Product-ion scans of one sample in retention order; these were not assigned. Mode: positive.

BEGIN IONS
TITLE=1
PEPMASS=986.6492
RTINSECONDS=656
216.9263 3
226.9490 7
850.6733 100
851.5651 7
851.6816 57
852.6645 15
853.6923 4
END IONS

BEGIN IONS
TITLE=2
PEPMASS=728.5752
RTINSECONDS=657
158.9573 3
184.0667 8
542.4929 10
543.4778 3
660.4158 5
660.4708 11
660.5881 100
660.6709 3
661.5914 32
662.5361 7
662.5976 27
663.5828 3
666.4683 6
667.4863 4
682.5803 3
685.4220 8
686.4395 9
687.4403 4
END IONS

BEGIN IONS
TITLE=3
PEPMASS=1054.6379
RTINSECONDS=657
158.9698 4
216.9269 5
226.9469 12
850.4816 4
850.5523 13
850.6719 100
851.6324 25
851.6848 55
852.5659 3
852.6034 6
852.6909 19
853.6973 4
872.6547 19
873.6298 8
873.6647 7
END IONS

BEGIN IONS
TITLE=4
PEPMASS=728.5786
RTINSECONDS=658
146.9767 3
184.0722 3
200.9552 3
226.9483 4
542.4438 5
542.4807 4
543.4905 5
660.4456 4
660.5909 100
661.5071 8
661.5892 46
662.5232 6
662.6001 19
663.5609 4
663.6260 4
664.5972 4
667.4808 5
685.3554 5
685.4243 12
686.4442 8
END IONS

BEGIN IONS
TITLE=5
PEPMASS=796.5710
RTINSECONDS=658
200.9523 3
216.9115 3
226.9460 5
264.2675 4
318.9970 3
322.2486 4
525.0259 3
542.4933 7
543.5020 3
656.5972 3
660.5900 100
661.4650 3
661.5923 54
662.5070 5
662.6026 17
663.5959 8
END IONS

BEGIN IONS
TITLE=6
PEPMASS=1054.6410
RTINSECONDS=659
158.9682 7
176.0636 4
216.9177 4
226.9507 14
294.9430 3
336.9978 3
362.9337 3
430.9204 4
506.3096 4
661.5533 3
686.6017 6
783.5995 3
848.6489 3
850.4566 3
850.5214 8
850.6783 100
851.5690 9
851.6833 56
852.6785 12
853.6894 3
872.5776 5
872.6456 20
873.5948 3
873.6602 14
END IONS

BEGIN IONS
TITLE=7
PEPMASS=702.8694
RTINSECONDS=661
158.9663 31
184.0756 45
185.0828 4
200.9583 5
226.9540 100
227.9421 5
294.9283 5
298.0305 4
362.9218 7
433.0102 3
END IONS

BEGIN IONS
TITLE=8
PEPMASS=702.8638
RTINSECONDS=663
158.9665 26
184.0730 48
226.8991 4
226.9502 100
227.9601 4
294.9387 8
362.9156 11
430.9026 3
631.5732 4
END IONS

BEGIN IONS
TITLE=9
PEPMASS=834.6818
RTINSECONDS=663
134.9976 6
158.9660 24
218.9229 5
226.9517 100
227.9485 6
228.9683 4
252.2640 5
294.9448 6
362.9269 35
430.9093 12
437.1302 4
498.8986 5
631.5759 6
697.0425 4
834.6766 85
END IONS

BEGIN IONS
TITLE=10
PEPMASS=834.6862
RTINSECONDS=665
158.9423 8
158.9660 19
226.8926 5
226.9527 98
264.2792 7
294.9325 17
362.9259 16
430.9154 17
498.9082 6
834.6794 100
END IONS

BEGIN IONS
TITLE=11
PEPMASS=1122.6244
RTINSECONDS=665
158.9711 15
216.9200 9
226.9574 28
430.9122 7
686.5716 12
710.1627 5
725.5716 6
850.5577 7
850.6682 100
851.4167 9
851.6696 53
852.6122 6
852.6923 13
853.6185 5
872.6240 11
872.6703 11
873.6006 7
873.6676 8
873.7090 6
874.6594 6
940.6024 9
962.6345 7
END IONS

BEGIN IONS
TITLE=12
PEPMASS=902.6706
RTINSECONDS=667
158.9668 26
226.9514 100
227.9583 5
270.9680 5
294.9413 9
362.9218 37
426.9336 4
430.9073 17
431.9226 5
472.9242 5
498.9023 5
579.5347 5
630.6006 5
834.5621 7
834.6892 71
835.5842 5
835.6832 23
836.5515 5
836.6701 19
837.6815 5
899.6650 5
END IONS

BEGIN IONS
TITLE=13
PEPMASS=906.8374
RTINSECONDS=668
158.9664 17
226.8649 4
226.8863 4
226.9524 100
228.9627 3
242.0342 3
294.9378 14
329.1766 3
362.9234 28
363.9003 3
363.9334 4
430.9169 18
431.9125 6
498.8963 11
630.5657 3
834.6757 14
835.6897 14
836.6147 4
836.6624 7
836.7209 6
837.5845 3
837.6683 6
838.6669 9
END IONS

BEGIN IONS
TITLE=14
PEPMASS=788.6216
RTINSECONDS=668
158.9678 6
184.0741 100
185.0769 11
216.9189 7
226.9545 13
243.9414 4
379.9139 4
660.5653 4
788.6139 4
END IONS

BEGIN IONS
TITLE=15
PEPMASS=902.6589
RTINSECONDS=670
132.9812 4
158.9640 10
175.0376 4
200.9559 5
226.9515 100
227.9526 4
270.9793 9
294.9362 5
362.9283 38
430.9084 34
498.9074 6
566.9078 6
625.2593 4
647.0592 4
698.1027 4
834.6049 10
834.6818 25
835.4900 4
835.6817 19
836.5928 5
836.6410 14
837.5859 4
837.6663 5
899.6565 4
END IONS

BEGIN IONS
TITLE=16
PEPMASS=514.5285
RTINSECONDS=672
158.9644 14
174.9872 6
175.0357 6
176.0668 15
196.9954 5
226.9505 25
243.9167 6
256.2653 15
283.2613 12
288.0977 5
514.5299 100
END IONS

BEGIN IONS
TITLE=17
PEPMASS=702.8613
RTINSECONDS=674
158.9651 27
184.0338 3
184.0735 18
226.9505 100
294.9379 5
362.9225 10
430.9097 3
END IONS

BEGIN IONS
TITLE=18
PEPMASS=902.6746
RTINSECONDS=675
120.0014 3
134.9838 5
158.9640 9
159.9748 4
167.0607 3
200.9584 5
216.9129 5
222.9763 4
226.9519 100
242.9131 3
270.9677 9
294.9418 7
336.9212 4
362.8630 4
362.8925 15
362.9252 26
430.9091 18
498.8588 4
498.9032 3
634.8537 3
834.6814 23
835.6787 14
836.5524 4
836.6296 5
836.6795 8
837.6516 8
837.7015 6
838.6649 4
END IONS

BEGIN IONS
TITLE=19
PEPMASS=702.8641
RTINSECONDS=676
158.9644 20
184.0736 18
226.9506 100
294.9405 6
362.9196 6
END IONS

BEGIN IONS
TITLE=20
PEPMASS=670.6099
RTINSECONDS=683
135.0072 5
158.9645 12
200.9578 4
226.9545 24
265.9587 6
283.2574 4
327.9998 4
362.9310 5
670.6077 100
END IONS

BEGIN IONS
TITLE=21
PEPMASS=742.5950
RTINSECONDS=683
134.9980 9
158.9671 8
200.9518 36
226.9542 18
267.0826 5
269.9904 9
270.9750 24
271.0093 5
294.9418 6
336.9176 30
404.9734 8
670.6111 20
671.5850 19
672.6072 8
674.6094 100
675.3762 6
675.6088 51
676.5945 10
677.5562 5
677.6097 5
739.7748 5
742.6025 8
END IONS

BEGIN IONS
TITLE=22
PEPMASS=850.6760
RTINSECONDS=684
146.9840 5
158.9651 5
162.0609 4
175.0260 5
185.1121 4
194.9684 4
200.9440 5
226.9579 18
243.9462 6
299.9001 4
311.0030 5
329.2306 4
356.0378 4
430.9028 7
474.9359 4
509.2002 4
671.6277 5
783.5637 4
848.7158 5
850.6796 100
END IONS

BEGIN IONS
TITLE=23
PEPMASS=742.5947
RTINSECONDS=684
158.9633 4
177.1126 3
200.9167 3
200.9522 18
216.8951 3
226.9610 10
268.9519 3
269.9944 4
270.9661 4
329.1258 5
336.9228 9
336.9955 3
381.7352 3
440.3506 4
670.6159 21
671.6171 34
672.6276 12
673.6454 3
674.4108 3
674.4597 5
674.6051 100
675.5394 13
675.6138 51
676.6036 22
696.5662 3
722.4902 3
END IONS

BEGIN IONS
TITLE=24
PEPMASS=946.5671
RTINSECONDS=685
146.9847 10
158.9653 32
164.9961 3
226.9510 100
227.9556 7
270.9728 7
294.9385 10
336.9185 5
362.9378 4
404.9084 3
628.5298 3
670.6088 5
671.6291 6
674.5696 4
674.6082 4
675.6024 7
751.5254 8
810.4897 3
810.5684 5
810.6100 7
811.5992 5
END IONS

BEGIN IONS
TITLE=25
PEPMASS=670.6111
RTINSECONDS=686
158.9639 1
192.9169 1
226.9509 2
227.9507 1
311.2850 1
312.2968 1
362.9225 1
652.5830 1
670.6077 100
END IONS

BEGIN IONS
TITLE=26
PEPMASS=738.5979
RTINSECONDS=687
226.9507 4
670.4849 6
670.6104 100
671.4849 3
671.6134 44
672.6149 11
674.6129 23
END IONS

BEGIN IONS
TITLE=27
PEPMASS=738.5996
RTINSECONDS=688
670.6075 100
671.6146 46
672.6187 12
674.6019 17
675.6035 3
END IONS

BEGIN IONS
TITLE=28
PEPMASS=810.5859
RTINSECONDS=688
146.9817 32
158.9519 3
200.9544 5
226.9502 4
270.9551 5
404.9195 3
605.5347 6
606.5331 4
627.4370 3
627.5087 9
627.5427 16
628.5357 9
670.4702 4
670.6051 52
671.3798 3
671.4996 6
671.6166 55
672.6162 27
673.6281 5
674.4584 4
674.6085 100
675.6088 49
676.6107 21
677.6197 5
751.4540 4
751.5108 14
752.5193 3
753.5349 3
END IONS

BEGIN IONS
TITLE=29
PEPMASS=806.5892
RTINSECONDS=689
670.4349 3
670.4842 6
670.6113 100
671.6143 46
672.6172 13
674.6019 15
END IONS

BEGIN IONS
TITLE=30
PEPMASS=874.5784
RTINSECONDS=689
158.9200 3
158.9663 100
226.9520 87
670.6101 20
671.6124 11
674.6324 4
810.5741 4
END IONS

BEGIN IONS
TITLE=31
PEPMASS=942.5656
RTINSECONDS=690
158.9660 26
226.9532 100
227.9570 5
294.9362 10
670.6138 15
671.6193 9
END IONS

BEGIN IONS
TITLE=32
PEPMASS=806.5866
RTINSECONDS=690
146.9822 4
226.9541 5
670.5116 8
670.6119 100
671.4465 4
671.6137 40
672.6154 11
674.6074 11
END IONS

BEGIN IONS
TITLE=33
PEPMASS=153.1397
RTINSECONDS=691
97.0794 9
111.0913 7
125.1062 10
126.1414 4
137.1069 5
153.1396 100
END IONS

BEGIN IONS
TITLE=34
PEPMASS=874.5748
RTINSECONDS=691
158.9331 5
158.9652 88
226.9530 100
227.9599 3
670.5229 6
670.6149 20
671.6074 8
672.6014 3
674.6093 4
810.6036 6
END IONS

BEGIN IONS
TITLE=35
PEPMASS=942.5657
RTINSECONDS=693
158.9651 19
226.9525 100
227.9595 4
294.9130 3
294.9393 9
670.6168 14
671.6166 6
END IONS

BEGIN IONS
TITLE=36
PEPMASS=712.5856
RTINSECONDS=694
226.9525 5
644.4938 10
644.5948 100
645.4952 3
645.6002 49
646.5051 4
646.6031 15
END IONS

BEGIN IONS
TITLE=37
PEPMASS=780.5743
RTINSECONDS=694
146.9910 3
158.9732 4
164.0301 4
226.9522 12
306.8968 3
577.4235 3
577.4971 3
644.3949 3
644.4680 8
644.5988 100
645.4781 3
645.6044 57
646.5961 9
647.6365 4
670.5981 4
END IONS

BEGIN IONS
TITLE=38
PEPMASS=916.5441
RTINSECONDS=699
158.9392 4
158.9650 28
197.9741 4
226.9524 100
227.9556 5
294.9411 6
430.9110 6
644.5026 4
644.5899 16
645.4951 3
645.6264 5
850.6790 10
851.5899 3
851.6742 3
END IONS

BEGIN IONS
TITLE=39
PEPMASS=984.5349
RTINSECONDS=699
158.9678 18
226.8931 4
226.9511 100
227.9557 6
270.9778 7
287.9792 4
294.9409 9
310.9985 4
336.8675 4
336.9004 4
362.9162 10
449.1560 4
509.7130 4
644.5914 11
646.5748 4
848.6646 8
849.6627 4
850.6649 6
851.6714 5
852.6863 4
END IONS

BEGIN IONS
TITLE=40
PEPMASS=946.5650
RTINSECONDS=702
146.9804 12
158.9335 4
158.9683 44
226.9519 100
227.9594 6
269.9914 5
270.9712 5
294.9389 8
336.9283 7
362.9069 5
404.8754 4
404.9128 4
437.2087 5
474.9144 6
540.8844 7
605.5396 5
606.5626 5
627.5190 7
628.4858 4
670.6229 4
671.6121 7
675.6151 4
751.4828 5
751.5386 10
752.5460 6
810.5923 17
811.5173 4
811.6099 15
END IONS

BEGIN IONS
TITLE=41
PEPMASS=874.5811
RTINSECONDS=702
146.9816 12
158.9658 63
159.9717 6
200.9507 4
226.9518 100
227.9506 5
294.9414 4
298.9893 4
312.0473 5
362.9050 4
375.3108 4
430.8909 7
466.2149 4
533.0019 4
533.1685 4
605.5654 6
627.5280 5
670.6132 8
671.6054 11
749.5186 4
750.5244 6
751.5194 13
810.6074 13
872.6913 5
END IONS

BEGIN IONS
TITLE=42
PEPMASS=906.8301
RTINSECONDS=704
158.9656 12
216.9206 3
226.9501 100
227.9526 4
228.9582 6
294.9382 19
362.9264 49
363.9373 3
430.8406 3
430.9141 40
431.9221 3
435.1003 4
498.8781 8
566.8796 5
670.6060 6
END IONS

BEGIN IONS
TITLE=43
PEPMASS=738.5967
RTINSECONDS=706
158.9437 4
158.9642 16
193.0667 5
226.9480 28
270.9753 5
294.9321 5
311.0180 3
328.9575 4
329.2433 4
362.9255 4
401.8651 3
401.9455 4
532.9692 3
670.5115 10
670.6140 100
671.6205 33
672.5647 4
672.6234 9
674.5876 15
674.6304 8
END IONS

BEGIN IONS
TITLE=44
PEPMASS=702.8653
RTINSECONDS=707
158.9664 24
184.0757 13
226.9517 100
227.9509 3
294.9391 6
362.9285 7
END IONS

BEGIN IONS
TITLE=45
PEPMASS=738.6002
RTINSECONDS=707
107.9625 5
135.0089 8
158.9709 19
226.9510 37
260.9496 9
285.0110 5
294.9393 9
327.2341 6
362.9211 6
566.7529 6
670.4058 6
670.4760 10
670.6116 100
671.5433 15
671.6169 51
672.6187 9
674.5213 5
674.6097 21
735.4730 5
736.6586 7
END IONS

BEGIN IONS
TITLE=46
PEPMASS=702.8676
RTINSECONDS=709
158.9647 22
184.0744 11
226.9514 100
294.9444 6
362.9226 8
END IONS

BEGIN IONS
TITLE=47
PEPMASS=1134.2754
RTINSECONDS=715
158.9667 10
226.9534 40
239.0302 8
239.0956 14
240.0914 19
299.0640 22
300.0612 8
301.0652 10
313.1004 9
355.0666 14
356.0692 12
357.0635 9
358.0510 9
359.0084 8
362.9204 21
373.0756 8
374.0790 8
418.0222 8
429.0925 17
430.9152 21
634.8854 10
664.8550 9
725.5446 20
811.5759 9
864.7188 8
864.9197 8
923.7759 8
1134.2765 100
END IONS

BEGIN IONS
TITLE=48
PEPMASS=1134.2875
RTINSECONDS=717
134.9991 7
158.9710 11
168.0590 7
225.0470 8
226.9475 51
228.9597 12
239.0920 26
240.0993 16
243.9493 9
299.0582 22
301.0439 12
355.0620 18
356.0716 11
357.0685 14
358.0610 8
359.0305 13
362.9327 19
430.0960 9
430.9144 16
431.0853 13
432.0866 8
433.0669 10
498.8815 11
571.2048 7
702.8689 9
810.5926 7
864.6837 8
1134.2766 100
END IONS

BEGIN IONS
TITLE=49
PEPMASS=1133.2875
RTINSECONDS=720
135.0089 7
149.0460 7
158.9683 17
167.0577 12
225.0519 9
226.9520 36
239.0985 33
240.0921 9
241.0954 8
270.9841 8
295.1085 11
299.0616 26
300.0632 16
355.0719 20
356.0253 7
356.0704 17
357.0721 9
359.0325 12
360.0212 7
362.9286 11
415.0385 12
429.0958 13
430.0902 13
430.9150 9
431.0851 10
688.6473 7
811.5918 8
1133.2812 100
END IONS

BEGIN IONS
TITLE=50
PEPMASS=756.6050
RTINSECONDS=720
134.0193 6
146.9387 4
158.9668 9
184.0710 8
200.9544 12
216.9278 12
226.9538 27
243.9155 5
283.0492 5
294.9243 4
336.9318 5
338.9679 5
362.9337 5
430.8948 5
618.3118 5
688.6244 100
689.5698 11
689.6251 42
690.5574 5
690.6343 19
712.3728 4
END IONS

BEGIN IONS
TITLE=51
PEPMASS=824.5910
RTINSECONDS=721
135.0007 7
146.9826 10
158.9670 6
162.0497 5
200.9513 6
216.9234 9
226.9537 49
294.9428 6
362.9213 11
515.8854 5
557.0273 5
685.6260 5
688.4370 6
688.4850 4
688.6223 100
689.4553 5
689.6250 31
690.6283 14
END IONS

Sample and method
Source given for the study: animalia
Acquired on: maXis
Preparation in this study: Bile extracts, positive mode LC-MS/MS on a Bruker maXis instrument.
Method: positive mode LC-MS/MS, maXis
Material: bile
Data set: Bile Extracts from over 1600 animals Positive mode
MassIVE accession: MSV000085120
